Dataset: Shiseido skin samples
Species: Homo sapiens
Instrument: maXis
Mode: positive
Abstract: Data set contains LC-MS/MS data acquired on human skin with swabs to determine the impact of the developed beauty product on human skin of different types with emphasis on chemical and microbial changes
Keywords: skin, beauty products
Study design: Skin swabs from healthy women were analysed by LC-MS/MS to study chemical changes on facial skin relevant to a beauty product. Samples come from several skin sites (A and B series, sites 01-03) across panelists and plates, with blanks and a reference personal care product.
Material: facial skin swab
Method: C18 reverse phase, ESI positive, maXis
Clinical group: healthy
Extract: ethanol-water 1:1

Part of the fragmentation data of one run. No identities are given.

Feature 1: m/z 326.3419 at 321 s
strong (>30%): 326.344
medium (5-30%): 310.252
weak (<5%): 111.117 127.113 137.127 202.103 233.056 235.206 247.082 247.959 254.880 258.991 280.271 290.891 307.162 308.906 309.290 324.318

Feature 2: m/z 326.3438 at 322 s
strong (>30%): 326.343
medium (5-30%): 232.931 308.898
weak (<5%): 199.167 268.269 276.130 278.279 282.278 298.107 298.286 308.293 310.184 324.263

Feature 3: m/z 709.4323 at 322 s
strong (>30%): 709.436
weak (<5%): 89.062 103.075 123.040 133.086 158.963 191.124 227.132 277.163 342.232 387.011 424.131 462.161 537.312 571.891 588.488 673.228 707.902

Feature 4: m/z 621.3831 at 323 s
strong (>30%): 621.384
medium (5-30%): 337.098 540.021
weak (<5%): 220.279 233.159 257.141 260.848 307.153 310.176 323.706 348.665 387.216 390.004 433.979 449.231 477.992 498.505 542.310

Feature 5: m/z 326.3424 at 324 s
strong (>30%): 326.342
medium (5-30%): 93.066 121.097 145.047 149.023 200.951 209.162 224.901 235.215 251.913 256.880 264.233 292.264 305.883 308.903 314.842 318.768 324.404

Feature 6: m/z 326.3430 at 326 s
strong (>30%): 326.343
medium (5-30%): 117.092 125.094 179.067 189.003 232.066 285.281
weak (<5%): 278.953 302.891 303.186 304.290 324.206 324.223

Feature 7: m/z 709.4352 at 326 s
strong (>30%): 709.437
medium (5-30%): 103.077 149.109 166.113 265.102 363.187 453.300 502.929 515.309 518.863 530.336 558.390 579.743 607.716 657.389 678.920 688.029 704.236

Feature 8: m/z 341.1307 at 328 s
strong (>30%): 136.921 154.932 172.943 208.978 235.913 274.902 286.902 307.143 339.253 341.126
medium (5-30%): 190.947 260.083 261.194 262.244 312.860 323.093 325.116 339.164

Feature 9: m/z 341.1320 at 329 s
strong (>30%): 341.131
medium (5-30%): 136.922 154.936 172.943 175.113 190.958 208.102 208.965 238.106 280.184 293.898 302.880 317.197 320.218 323.119 339.223 339.253 339.285

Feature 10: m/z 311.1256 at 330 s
strong (>30%): 142.937 311.128
medium (5-30%): 133.103 144.925 170.992 185.032 197.156 243.225 259.086 266.909 273.898 275.204 276.907 280.952 299.908 309.117 309.165 309.216

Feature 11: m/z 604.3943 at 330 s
strong (>30%): 89.060 103.076 117.090 133.086 145.086 147.103 161.120 175.135 205.140 601.349 602.363
medium (5-30%): 158.091 206.139 209.145 359.206 385.248 469.281 563.347

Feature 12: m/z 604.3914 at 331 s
strong (>30%): 117.092 131.074 131.113 133.085 147.101 177.113 254.158 600.998 602.334
medium (5-30%): 180.107 279.127 307.222 324.244 484.304 490.802 566.794 590.455 602.836

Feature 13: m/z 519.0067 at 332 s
strong (>30%): 89.063 133.085 507.501
medium (5-30%): 147.104 149.094 175.982 191.130 222.137 264.932 348.983 377.463 383.341 428.733 441.903 454.924 489.504 498.489 519.007

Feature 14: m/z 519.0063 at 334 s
strong (>30%): 117.093 133.084 147.099 161.125 177.115 395.483 498.489 507.500
medium (5-30%): 89.058 94.070 104.079 150.096 172.109 177.149 236.153 259.285 301.136 507.997

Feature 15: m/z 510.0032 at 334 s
strong (>30%): 187.112 191.127 498.488 507.500 507.997
medium (5-30%): 103.075 118.096 131.112 133.088 158.090 160.106 246.147 302.874 304.694 370.369 450.919 453.277 499.038

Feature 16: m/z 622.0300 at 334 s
strong (>30%): 622.028
medium (5-30%): 87.081 101.057 133.086 248.983 261.099 267.940 331.961 393.959 409.973 455.986 458.814 478.748 500.885 540.011 546.345 597.305 604.325

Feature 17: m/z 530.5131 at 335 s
strong (>30%): 87.042 111.117 117.094 133.088 173.117 191.131 319.165 341.233 409.447 424.013 449.703 469.239 507.500 519.491 522.254 527.219 527.334 527.825

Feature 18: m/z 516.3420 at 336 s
strong (>30%): 103.076 131.055 133.087 147.104 229.924 258.282 507.506 514.282
medium (5-30%): 123.116 131.107 184.064 203.068 321.964 327.189 341.860 430.429 498.515 498.669

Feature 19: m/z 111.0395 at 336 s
strong (>30%): 79.019 88.025 99.012

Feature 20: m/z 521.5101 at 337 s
strong (>30%): 184.071 498.498 507.494
medium (5-30%): 103.073 187.116 219.158 271.950 280.186 297.843 321.925 417.249 451.489 453.948 473.949 508.006 509.995 511.513 517.003

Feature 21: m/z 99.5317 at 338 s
strong (>30%): 88.022
medium (5-30%): 79.018 87.003 91.026 96.012 97.029
weak (<5%): 97.013

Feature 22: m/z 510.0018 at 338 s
strong (>30%): 117.093 199.096 388.179 498.999 507.495
medium (5-30%): 90.064 103.074 213.120 239.076 277.213 301.163 304.906 340.897 343.790 453.979 482.136 496.701 498.496

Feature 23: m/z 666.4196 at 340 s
strong (>30%): 666.418
medium (5-30%): 89.061 103.078 147.108 191.132 406.194 663.936 664.424
weak (<5%): 101.064 161.117 175.160 181.046 215.058 305.173 334.059 381.842 478.820 654.686

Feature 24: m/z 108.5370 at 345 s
strong (>30%): 88.023 90.525 96.310 97.029 98.517
medium (5-30%): 99.529

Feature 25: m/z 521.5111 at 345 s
strong (>30%): 498.994 507.498
medium (5-30%): 107.087 130.099 161.117 215.114 323.192 341.950 362.948 368.014 451.493 452.783 453.959 466.719 476.857 498.489 498.602 508.013

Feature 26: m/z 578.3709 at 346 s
strong (>30%): 575.348 578.365
medium (5-30%): 89.067 103.073 117.094 145.129 215.131 221.113 267.186 293.143 331.016 356.717 367.273 389.817 403.233 507.313 522.456 576.394

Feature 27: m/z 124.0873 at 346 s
strong (>30%): 124.084
medium (5-30%): 88.956

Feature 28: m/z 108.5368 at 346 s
strong (>30%): 98.512
medium (5-30%): 90.524 94.442 95.625 97.012 97.026

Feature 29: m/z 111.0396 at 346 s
strong (>30%): 90.525 98.512 99.531
medium (5-30%): 92.940 108.534 109.515
weak (<5%): 101.913 103.176

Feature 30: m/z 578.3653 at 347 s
strong (>30%): 578.363
medium (5-30%): 82.073 103.074 177.116 200.147 217.115 227.201 270.963 343.321 347.999 374.827 389.852 455.242 541.006 575.357 575.881 576.347 576.388

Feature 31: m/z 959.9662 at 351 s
strong (>30%): 959.970
medium (5-30%): 227.214 230.077 271.149 309.276 336.157 408.240 508.042 555.094 711.693 718.540 735.823 744.663 798.152 897.193 957.465 957.641 958.032

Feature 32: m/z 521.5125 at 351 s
strong (>30%): 183.097 348.653 348.716 356.675 382.811 386.983 396.159 442.486 446.514 492.493 498.493 499.002 500.552 507.501 508.023 519.412
medium (5-30%): 234.865 516.497

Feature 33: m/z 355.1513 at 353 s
strong (>30%): 355.149
medium (5-30%): 143.071 148.062 211.012 212.110 251.863 265.254 288.930 296.291 308.905 319.127 331.215 333.116 333.168 337.156 338.120 338.913 353.204

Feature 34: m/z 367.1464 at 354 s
strong (>30%): 157.062 261.173 287.193 302.193 305.199 325.140 345.286 351.960 367.144
medium (5-30%): 166.926 225.161 244.166 251.241 259.162 263.078 275.156 335.033 365.125

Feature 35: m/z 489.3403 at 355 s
strong (>30%): 489.340
medium (5-30%): 159.086 367.189 431.482
weak (<5%): 85.063 109.065 117.085 160.121 161.119 205.140 217.121 356.128 359.250 429.471 436.909 464.773 469.352 474.323

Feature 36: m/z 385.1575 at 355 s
strong (>30%): 241.153 287.193 367.153 385.158
medium (5-30%): 176.983 197.119 243.170 254.876 261.176 262.204 269.185 288.200 296.171 301.101 341.234 355.160 368.152 369.143

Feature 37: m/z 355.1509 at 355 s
strong (>30%): 355.153
medium (5-30%): 91.067 182.056 189.050 191.955 193.047 203.913 229.161 250.256 297.150 300.879 302.871 331.199 336.284 337.172 338.158 353.206 353.259

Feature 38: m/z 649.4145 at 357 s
strong (>30%): 649.417
weak (<5%): 80.054 103.078 131.110 134.089 152.060 161.109 177.110 210.109 218.101 257.189 309.281 368.805 393.218 426.852 449.239 611.465 628.025

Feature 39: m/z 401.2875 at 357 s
strong (>30%): 401.287
medium (5-30%): 113.096 161.098 175.031 234.075 296.293 297.296 333.371 356.208 360.142 367.262 383.297 395.166 398.933 399.229 399.262 399.325 399.366

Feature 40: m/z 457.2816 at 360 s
strong (>30%): 457.275
medium (5-30%): 160.060 187.039 276.860 281.890 294.260 300.184 308.911 339.239 349.042 365.152 369.377 389.843 414.997 418.981 421.300 431.173 446.266

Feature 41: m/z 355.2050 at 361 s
strong (>30%): 355.205
medium (5-30%): 117.056 163.079 189.081 193.050 205.040 212.089 236.879 239.064 239.232 239.942 279.006 289.924 293.927 308.906 315.099 325.162 337.211

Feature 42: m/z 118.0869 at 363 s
strong (>30%): 118.087
medium (5-30%): 98.513

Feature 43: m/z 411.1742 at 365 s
strong (>30%): 331.214 411.174
medium (5-30%): 132.100 243.161 250.116 260.163 271.919 305.167 313.202 313.246 329.211 349.227 350.230 393.163 393.456 395.192 405.719 409.201

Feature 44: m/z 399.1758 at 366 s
strong (>30%): 283.263 399.177
medium (5-30%): 239.238 243.161 299.154 301.203 319.232 370.879 381.161 383.157 397.305
weak (<5%): 192.076 231.133 233.069 268.233 358.016 380.201 381.103

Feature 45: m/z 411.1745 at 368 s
strong (>30%): 331.218 411.172
medium (5-30%): 119.092 244.159 261.172 287.191 296.952 305.206 309.148 312.897 313.204 333.852 349.232 377.197 390.897 393.160 409.222 409.284

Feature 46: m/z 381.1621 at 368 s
strong (>30%): 212.981 225.149 239.094 241.082 243.163 261.176 270.881 279.186 292.134 299.180 301.205 308.852 310.001 319.214 320.217 348.865 352.872 370.197

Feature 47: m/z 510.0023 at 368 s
strong (>30%): 342.889 498.522 507.488 508.005
medium (5-30%): 186.027 191.022 206.995 221.006 319.928 395.997 406.702 409.136 414.858 427.211 442.992 480.474 499.001 508.292

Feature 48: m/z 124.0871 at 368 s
strong (>30%): 124.088
medium (5-30%): 105.508 119.035

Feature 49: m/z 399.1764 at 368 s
strong (>30%): 283.266 381.164 399.175
medium (5-30%): 85.031 119.082 225.150 241.181 243.139 261.168 263.884 280.186 301.214 301.907 341.268 363.180 374.869 383.167 397.315

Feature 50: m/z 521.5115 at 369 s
strong (>30%): 175.099 247.932 507.500 507.650 511.973 516.499 519.313 519.339
medium (5-30%): 161.129 169.120 225.148 310.903 313.832 371.204 451.953 497.821 508.039 516.521

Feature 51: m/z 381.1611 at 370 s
strong (>30%): 131.002 149.013 158.986 165.092 194.112 230.011 235.143 259.160 277.165 282.184 287.200 309.912 319.217 323.310 324.841 337.238 341.242 363.172

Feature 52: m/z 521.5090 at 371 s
strong (>30%): 498.488 507.497
medium (5-30%): 147.103 211.131 301.902 319.892 370.719 395.482 405.118 442.489 453.945 468.837 498.991 502.304 507.999 508.503 510.789 519.838

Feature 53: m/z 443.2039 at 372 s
strong (>30%): 443.205
medium (5-30%): 160.054 217.086 251.151 259.007 271.927 277.002 344.878 365.146 383.154 401.172 404.142 419.186 419.340 425.216 437.187 440.714 441.208

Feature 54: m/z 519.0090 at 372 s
strong (>30%): 89.058 144.075 205.143 430.461 451.480 498.493 507.492 516.368 517.055
medium (5-30%): 87.047 240.900 285.029 395.484 501.117 507.978 516.799 516.952 517.335

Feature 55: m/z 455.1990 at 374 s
strong (>30%): 437.193 455.205
medium (5-30%): 93.069 241.154 251.913 278.197 287.190 331.209 339.184 349.235 355.044 357.240 398.857 428.845 433.718 438.185 440.187 444.247

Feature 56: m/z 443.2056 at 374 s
strong (>30%): 419.181 437.189 443.202
medium (5-30%): 142.936 195.147 265.016 291.187 358.791 363.313 364.250 365.145 401.170 414.467 426.812 430.678 438.211 441.177 441.373

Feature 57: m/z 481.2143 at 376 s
strong (>30%): 481.215
medium (5-30%): 243.164 261.164 283.266 287.183 297.207 331.233 375.242 401.258 419.265 420.271 479.254
weak (<5%): 182.054 246.132 284.269 376.253 385.864 402.266

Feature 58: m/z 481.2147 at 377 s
strong (>30%): 481.214
medium (5-30%): 243.165 375.242 401.258 419.272 459.483
weak (<5%): 133.105 225.155 251.084 259.154 269.179 283.259 287.189 331.218 357.232 385.191 420.303 440.429

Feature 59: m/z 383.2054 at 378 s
strong (>30%): 383.204
medium (5-30%): 163.148 205.014 209.133 259.164 269.924 279.240 283.144 289.154 294.904 298.198 310.322 311.109 327.144 331.215 359.244 368.029 381.275

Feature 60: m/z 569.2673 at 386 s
strong (>30%): 569.266
medium (5-30%): 89.061 137.133 210.121 213.229 232.787 273.198 277.091 313.204 325.229 399.269 413.345 437.117 439.263 489.309 513.266 521.132 535.564

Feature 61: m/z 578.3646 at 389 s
strong (>30%): 578.363
medium (5-30%): 89.060 133.088 233.074 360.382 513.293 567.881 575.379 575.850 576.371
weak (<5%): 281.243 301.283 320.195 343.198 483.273 566.780 567.375 575.302

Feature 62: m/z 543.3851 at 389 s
strong (>30%): 85.101 89.061 131.070 133.090 177.116 217.114 251.092 265.168 281.249 283.178 329.198 334.197 344.823 359.209 363.173 457.854 498.490 541.320

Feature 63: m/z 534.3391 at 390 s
strong (>30%): 534.337
medium (5-30%): 153.022 165.094 219.125 333.190 395.483 438.849 460.322 463.250 523.836 531.326 531.386 532.392 532.517
weak (<5%): 207.051 265.181 367.168 499.046

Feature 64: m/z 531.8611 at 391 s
strong (>30%): 133.088 166.090 233.064 239.140 254.143 255.249 277.099 283.192 345.152 345.322 353.861 368.800 380.180 418.877 498.500 506.847 507.515 529.376

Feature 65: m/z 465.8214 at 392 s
strong (>30%): 85.100 133.087 151.095 166.088 225.156 232.136 283.178 289.192 301.286 360.247 367.374 373.146 373.208 377.216 451.368 457.229 457.301 463.304

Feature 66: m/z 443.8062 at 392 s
strong (>30%): 85.098 89.058 133.092 177.111 257.246 289.170 309.277 310.289
medium (5-30%): 167.090 173.077 189.046 196.082 329.178 331.219 385.260 386.288 421.258 425.333

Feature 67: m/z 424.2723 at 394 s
strong (>30%): 239.150 424.277
medium (5-30%): 99.119 134.095 207.053 281.892 288.927 322.312 331.165 350.837 382.184 382.833 399.741 404.711 406.923 407.353 408.080 420.236

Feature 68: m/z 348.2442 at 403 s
strong (>30%): 108.088 134.994 277.860 295.186 300.133 304.122 312.266 329.272 346.294 348.240
medium (5-30%): 284.994 295.215 306.910 310.905 312.203 328.225 333.297 341.104

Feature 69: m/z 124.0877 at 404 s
strong (>30%): 124.087
medium (5-30%): 105.008

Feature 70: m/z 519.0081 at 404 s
strong (>30%): 498.499 507.496
medium (5-30%): 101.063 133.088 174.075 175.109 217.149 240.115 254.140 281.250 383.184 407.144 421.357 442.483 472.803 507.998 517.126 517.370

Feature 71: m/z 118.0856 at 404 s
strong (>30%): 101.029 118.087

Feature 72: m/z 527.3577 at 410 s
strong (>30%): 525.348 525.856 527.357
medium (5-30%): 206.962 221.142 233.071 239.154 254.797 298.674 308.911 309.676 314.224 339.271 365.154 402.214 475.889 508.003 519.500

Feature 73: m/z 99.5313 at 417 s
strong (>30%): 99.530
medium (5-30%): 88.021 97.030

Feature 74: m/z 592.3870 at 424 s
strong (>30%): 133.085 311.294 592.378
medium (5-30%): 102.069 173.092 177.113 199.126 255.271 262.136 270.141 278.094 311.353 492.019 515.504 567.283 583.354 589.375 589.434
